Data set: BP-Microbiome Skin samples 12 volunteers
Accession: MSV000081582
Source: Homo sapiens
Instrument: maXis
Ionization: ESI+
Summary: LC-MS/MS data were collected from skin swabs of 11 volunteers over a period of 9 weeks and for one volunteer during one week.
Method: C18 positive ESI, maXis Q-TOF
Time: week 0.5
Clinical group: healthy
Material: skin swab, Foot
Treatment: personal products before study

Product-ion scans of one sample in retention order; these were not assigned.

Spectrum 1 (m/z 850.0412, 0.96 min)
S over 30%: 268.9746, 440.0099, 587.8635, 613.7706, 675.9799, 758.5519, 807.9850 | M 5 to 30%: 299.9298, 365.1361, 381.0708, 431.9697, 457.8343, 518.7736, 655.9652, 661.2966, 708.9636, 809.0107, 847.9430

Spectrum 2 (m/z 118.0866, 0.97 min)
S over 30%: 118.0866 | M 5 to 30%: 99.0458

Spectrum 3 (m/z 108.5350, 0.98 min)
S over 30%: 86.0010, 98.5112

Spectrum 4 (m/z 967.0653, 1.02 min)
S over 30%: 922.0093 | M 5 to 30%: 250.9130, 299.9330, 381.0705, 434.9493, 454.9418, 577.8325, 634.7847, 657.9774, 677.9893, 718.0698, 790.9885, 872.2417, 896.8189, 921.5082, 923.0306, 924.0264, 951.2419

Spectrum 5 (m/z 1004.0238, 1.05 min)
S over 30%: 943.9924, 998.6677 | M 5 to 30%: 227.0809, 366.8737, 473.9628, 499.8770, 523.9841, 628.7286, 713.2037, 812.9753, 843.8717, 889.0546, 917.8305, 918.6317, 934.1151, 944.8392, 944.9977, 945.9944

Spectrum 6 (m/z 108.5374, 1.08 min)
S over 30%: 98.5099 | M 5 to 30%: 98.9923

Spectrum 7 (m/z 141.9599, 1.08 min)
S over 30%: 95.0818, 102.0317, 105.0640, 117.9609, 120.0406

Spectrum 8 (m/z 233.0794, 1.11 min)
S over 30%: 113.0155, 121.0272, 133.0977, 153.0969, 156.0679, 157.0902, 189.1144, 191.0961, 215.0960, 216.0515, 217.1593, 219.1589, 233.0797 | M 5 to 30%: 115.8866, 217.2296, 229.9419

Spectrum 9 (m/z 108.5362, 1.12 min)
S over 30%: 86.9995, 90.9484, 96.0068 | M 5 to 30%: 99.9322

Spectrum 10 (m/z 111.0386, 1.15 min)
S over 30%: 74.9746, 87.0014, 96.0107, 102.9696

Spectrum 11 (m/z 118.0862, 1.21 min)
S over 30%: 118.0873 | M 5 to 30%: 103.0019

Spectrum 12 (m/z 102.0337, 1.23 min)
S over 30%: 88.0216, 97.0263 | M 5 to 30%: 79.0196, 100.0276, 100.0415

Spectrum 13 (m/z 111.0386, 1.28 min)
S over 30%: 88.0242, 90.5223, 96.0107, 98.5131, 99.5312 | M 5 to 30%: 88.5753, 88.7943, 96.6800, 99.3092

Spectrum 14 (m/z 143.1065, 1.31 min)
S over 30%: 82.9426, 84.9571, 97.1039, 106.9636, 107.0849, 117.0537, 120.0232, 125.0292, 143.1043

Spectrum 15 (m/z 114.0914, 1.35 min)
S over 30%: 97.0283, 114.0909

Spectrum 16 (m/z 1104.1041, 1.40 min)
S over 30%: 183.0990 | M 5 to 30%: 165.0880, 181.0837, 182.9542, 184.1026, 249.0587, 324.1092, 431.9366, 508.9902, 558.1669, 833.7222, 871.0686, 942.7637, 943.9921, 1021.9658, 1022.1501, 1039.7479, 1091.1494

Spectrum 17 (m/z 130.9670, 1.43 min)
S over 30%: 111.9782, 113.9622

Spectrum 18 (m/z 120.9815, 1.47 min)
S over 30%: 79.0126, 90.5257, 99.5301, 102.9677 | M 5 to 30%: 90.4940, 90.5489

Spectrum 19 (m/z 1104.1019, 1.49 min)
S over 30%: 183.0986 | M 5 to 30%: 77.0493, 181.0875, 183.0134, 184.1112, 243.0777, 492.8090, 519.8608, 572.7168, 617.0303, 833.4811, 920.7668, 943.9883, 944.0459, 944.9846, 977.0317, 994.0817, 995.3356

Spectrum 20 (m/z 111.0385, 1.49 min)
S over 30%: 87.0014, 88.0223, 96.0068, 99.0122, 100.0356, 108.0147 | M 5 to 30%: 77.9944, 87.0589

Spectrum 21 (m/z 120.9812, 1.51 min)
S over 30%: 79.0161, 88.0215, 90.5205, 99.5320, 108.5375, 117.5145 | M 5 to 30%: 99.6344

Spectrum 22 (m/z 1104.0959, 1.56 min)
S over 30%: 183.0994 | M 5 to 30%: 181.0865, 184.1052, 185.0998, 210.9990, 254.1260, 267.1260, 426.8945, 613.5787, 786.7661, 822.8007, 859.7587, 873.2529, 896.0938, 945.8551, 957.6057, 1008.7713, 1013.9491

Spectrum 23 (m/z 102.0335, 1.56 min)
S over 30%: 79.0173

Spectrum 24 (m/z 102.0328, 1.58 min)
S over 30%: 88.0211, 91.0299, 97.0219 | M 5 to 30%: 100.0336

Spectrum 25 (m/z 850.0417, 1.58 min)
S over 30%: 223.0994, 234.9549, 237.9445, 265.0181, 316.9767, 317.9330, 348.9731, 352.7714, 476.8499, 561.0495, 564.9457, 733.7149, 743.1035, 808.0031, 809.0074 | M 5 to 30%: 173.9994, 256.8808, 771.0533

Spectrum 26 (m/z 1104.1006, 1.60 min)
S over 30%: 183.0993 | M 5 to 30%: 141.0522, 181.1061, 182.0544, 184.0976, 184.1133, 184.2201, 185.1062, 397.0762, 699.9724, 756.0351, 764.8721, 800.7786, 841.3966, 854.6071, 915.8687, 944.0012, 991.4192

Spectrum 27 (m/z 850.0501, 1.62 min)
S over 30%: 456.9711, 676.9907, 807.9987, 850.0499 | M 5 to 30%: 183.0940, 228.9391, 297.9362, 342.9535, 356.9355, 360.9127, 420.9633, 460.9915, 461.0513, 543.9709, 574.9071, 618.7349, 655.4915, 753.8721

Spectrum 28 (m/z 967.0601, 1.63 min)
S over 30%: 682.5312, 922.0168, 923.0210 | M 5 to 30%: 321.9189, 413.1483, 503.0423, 566.9980, 637.0056, 703.0261, 716.9411, 721.9481, 724.1664, 737.9857, 804.0616, 878.1171, 921.0076, 924.0327

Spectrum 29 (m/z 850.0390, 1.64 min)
S over 30%: 84.0215, 107.9630, 222.9895, 228.9180, 245.9405, 246.9173, 322.9326, 348.9656, 464.9266, 564.9739, 578.8126, 582.8563, 598.5976, 758.0041, 808.0013, 809.0183, 810.0140, 850.0334

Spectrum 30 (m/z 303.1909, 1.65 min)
S over 30%: 77.9277, 111.1176, 116.0728, 128.0683, 177.0043, 183.0939, 199.1678, 215.0609, 240.1406, 244.9128, 263.0895, 268.1632, 274.8718, 285.1806, 286.1674, 303.1882

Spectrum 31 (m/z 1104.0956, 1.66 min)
S over 30%: 183.0991 | M 5 to 30%: 96.9186, 177.0519, 181.0880, 184.0995, 185.0997, 215.0376, 585.8069, 625.6522, 843.0004, 892.7814, 915.1950, 943.9916, 945.1208, 945.1697, 979.9476, 1031.7628 | W up to 5%: 994.6579

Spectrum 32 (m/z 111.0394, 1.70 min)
S over 30%: 75.9763, 88.0223, 95.0489, 97.0283, 98.0217, 99.0118 | M 5 to 30%: 88.0000

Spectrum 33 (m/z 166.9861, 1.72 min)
S over 30%: 108.9423, 116.9634, 120.0842, 133.1114, 148.9730, 151.0979, 154.9646 | M 5 to 30%: 153.1215

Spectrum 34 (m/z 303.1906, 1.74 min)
S over 30%: 113.0612, 116.0813, 143.1065, 172.0604, 199.1671, 211.2153, 241.1071, 243.0185, 257.1929, 260.8948, 284.1808, 285.2744, 303.1951 | M 5 to 30%: 117.8745, 155.1130, 155.1947, 183.0992, 201.0157

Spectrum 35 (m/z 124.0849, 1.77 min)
S over 30%: 86.9586, 91.0223

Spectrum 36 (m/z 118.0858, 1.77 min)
S over 30%: 117.8292, 117.9652, 118.0883 | M 5 to 30%: 118.4147

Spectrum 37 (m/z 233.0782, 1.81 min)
S over 30%: 85.0285, 108.0415, 146.0418, 170.0415, 181.1221, 190.9669, 197.1115, 199.1037, 207.1070, 217.1357, 233.0785 | M 5 to 30%: 187.0097, 193.0908

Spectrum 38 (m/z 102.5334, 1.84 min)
S over 30%: 88.0217, 89.0192, 97.0263 | M 5 to 30%: 79.0125

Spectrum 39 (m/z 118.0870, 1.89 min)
S over 30%: 118.0846 | M 5 to 30%: 79.1151, 100.0615

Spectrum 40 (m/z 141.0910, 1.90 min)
S over 30%: 101.9435, 116.9675, 122.0376, 141.0925

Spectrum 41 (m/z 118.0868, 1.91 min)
S over 30%: 118.0850

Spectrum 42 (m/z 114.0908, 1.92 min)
S over 30%: 78.9684, 96.0848, 114.0894

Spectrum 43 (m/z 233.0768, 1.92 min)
S over 30%: 110.0741, 155.0736, 157.0853, 197.0057, 217.1418, 233.0802

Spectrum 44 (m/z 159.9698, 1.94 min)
S over 30%: 97.9713, 116.9656, 120.9922, 141.0522, 141.0900, 141.9580, 143.9999, 144.1049, 148.9755, 159.9704 | M 5 to 30%: 134.9319, 136.9926, 144.1597

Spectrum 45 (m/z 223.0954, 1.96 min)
S over 30%: 212.9932, 223.0915 | M 5 to 30%: 85.0322, 159.9660, 161.0920

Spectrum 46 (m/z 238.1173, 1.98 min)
S over 30%: 116.0750, 134.9018, 163.0737, 193.1241, 203.1098, 216.0299, 227.0032 | M 5 to 30%: 221.1380

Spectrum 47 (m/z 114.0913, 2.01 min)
S over 30%: 94.0437, 114.0919

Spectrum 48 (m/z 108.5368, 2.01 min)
S over 30%: 86.0029, 95.0140 | M 5 to 30%: 87.0106

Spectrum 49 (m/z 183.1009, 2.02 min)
S over 30%: 95.0838, 143.1233, 144.0046, 149.0972, 152.0533, 159.9664, 165.0903, 166.9861, 183.1036 | M 5 to 30%: 105.0722, 109.0648, 111.8772, 123.0829, 131.9739, 140.0482, 159.8681, 162.0042, 165.1365

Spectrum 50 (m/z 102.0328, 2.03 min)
S over 30%: 88.0223, 90.5256, 97.0283, 99.5303

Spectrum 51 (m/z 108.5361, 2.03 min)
S over 30%: 86.0084, 97.5126, 98.5137 | M 5 to 30%: 96.8443, 97.4085, 106.5405

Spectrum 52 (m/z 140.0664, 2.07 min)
S over 30%: 102.9697, 116.9722, 121.9695, 140.0683 | M 5 to 30%: 84.9595, 98.0296, 123.9645

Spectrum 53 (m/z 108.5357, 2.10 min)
S over 30%: 98.5100 | M 5 to 30%: 98.7315 | W up to 5%: 90.9427

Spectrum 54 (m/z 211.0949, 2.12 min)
S over 30%: 99.0439, 105.0356, 149.0613, 175.0999, 176.0984, 193.0136, 193.1379, 195.1211 | M 5 to 30%: 133.0816, 175.1236

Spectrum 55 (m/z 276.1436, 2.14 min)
S over 30%: 85.0414, 99.0527, 109.0980, 116.0342, 159.0949, 162.0409, 172.1374, 188.0688, 189.0762, 200.0700, 241.0642, 241.1043, 241.1414, 243.1180, 255.0648, 255.1410, 257.9813, 276.1439

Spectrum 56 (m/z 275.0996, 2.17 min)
S over 30%: 116.0321, 134.0488, 139.0501, 144.0833, 151.0816, 159.0923, 162.0458, 165.0854, 202.0803, 205.1149, 242.1500, 258.1313 | M 5 to 30%: 169.0630, 239.1603, 240.0958, 258.0961 | W up to 5%: 203.1551

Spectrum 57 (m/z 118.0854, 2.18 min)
S over 30%: 118.0850 | M 5 to 30%: 117.8573, 118.0171

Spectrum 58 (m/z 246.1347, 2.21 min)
S over 30%: 132.0267, 200.1286, 209.1591, 246.1342 | M 5 to 30%: 86.0214, 105.0519, 117.0666, 133.0335, 156.1051, 189.0324, 207.0985, 211.1389, 211.9182, 214.1059, 230.2164, 231.0798

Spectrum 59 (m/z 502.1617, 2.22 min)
S over 30%: 185.0414, 235.0982, 240.2439, 246.1090, 257.1327, 283.1466, 303.1264, 325.1659, 352.3721, 443.0802, 454.0818, 464.1813, 471.1145, 477.7491, 500.1842, 502.1575 | M 5 to 30%: 137.0610, 343.1561

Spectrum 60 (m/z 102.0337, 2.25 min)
S over 30%: 88.0230, 97.0459 | M 5 to 30%: 96.9519, 97.0243

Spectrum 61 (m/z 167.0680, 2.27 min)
S over 30%: 100.9602, 130.9664, 140.0764, 148.9802, 149.0579, 149.9646, 151.0973, 167.0657

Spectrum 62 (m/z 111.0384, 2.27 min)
S over 30%: 92.9480, 95.8646, 96.0058, 96.9812, 97.0478, 99.0141 | M 5 to 30%: 108.0147

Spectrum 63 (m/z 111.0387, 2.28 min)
S over 30%: 87.0012, 87.0292, 88.0209, 97.0283, 99.0122, 100.0316, 101.0302

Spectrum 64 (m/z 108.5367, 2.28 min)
S over 30%: 87.0051, 89.5057, 96.0088, 98.0099, 98.5124 | W up to 5%: 88.1399

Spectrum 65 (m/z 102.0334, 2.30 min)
S over 30%: 88.0233, 97.0327, 99.5324

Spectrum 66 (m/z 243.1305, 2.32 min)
S over 30%: 197.1287, 243.1313 | M 5 to 30%: 86.0945, 90.9749, 97.0968, 99.1171, 101.0661, 107.0849, 109.1006, 121.0687, 132.1001, 169.0475, 186.1869, 192.0867, 197.2456, 198.1288, 202.9738, 209.1174

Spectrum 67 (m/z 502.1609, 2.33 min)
S over 30%: 143.0995, 222.1709, 239.0620, 313.1059, 468.3407, 479.0708, 502.1624 | M 5 to 30%: 201.1032, 219.0647, 275.0861, 317.0934, 345.2693, 370.1139, 441.1280, 457.0789, 471.1456, 475.1844, 483.1521

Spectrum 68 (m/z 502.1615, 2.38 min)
S over 30%: 129.1165, 140.0670, 226.1324, 241.0116, 245.1400, 263.1927, 267.1128, 283.0729, 283.1799, 313.0988, 317.0899, 338.1989, 365.2689, 410.0630, 423.1197, 457.2303, 461.1324, 502.1647

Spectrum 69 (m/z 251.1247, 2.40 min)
S over 30%: 98.0000, 100.0375, 111.0816, 129.0600, 173.0775, 175.1024, 191.1070, 210.9496, 217.1038, 232.0961, 233.0117, 235.0523, 235.1206, 251.1284 | M 5 to 30%: 101.0601, 229.9870, 233.9381

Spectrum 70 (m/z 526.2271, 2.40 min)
S over 30%: 195.1049, 209.0943, 211.0741, 251.1187, 293.1121, 312.1321, 347.1520, 425.1543 | M 5 to 30%: 145.0585, 167.0785, 197.1087, 218.0741, 223.0743, 257.1074, 260.0800, 270.1461, 275.1087, 329.1172

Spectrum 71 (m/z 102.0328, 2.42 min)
S over 30%: 79.0195, 81.5201, 88.0235, 99.5271, 100.5312

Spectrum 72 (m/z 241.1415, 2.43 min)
S over 30%: 98.9765, 132.1109, 175.1419, 177.0915, 187.0015, 195.9911, 197.0082, 223.1289, 241.1421 | M 5 to 30%: 161.0263, 197.0389, 201.9921

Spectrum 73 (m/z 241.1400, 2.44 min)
S over 30%: 143.1042, 158.9720, 161.0264, 197.1255, 223.0310, 225.0813, 241.1414 | M 5 to 30%: 119.0820, 132.0992, 179.0014, 181.1302, 189.0925, 205.0779, 207.1442, 222.0139, 225.1141, 225.1409, 226.1353

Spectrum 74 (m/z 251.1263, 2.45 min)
S over 30%: 99.9818, 109.1021, 177.1683, 205.0181, 217.1182, 251.1284 | M 5 to 30%: 148.0789
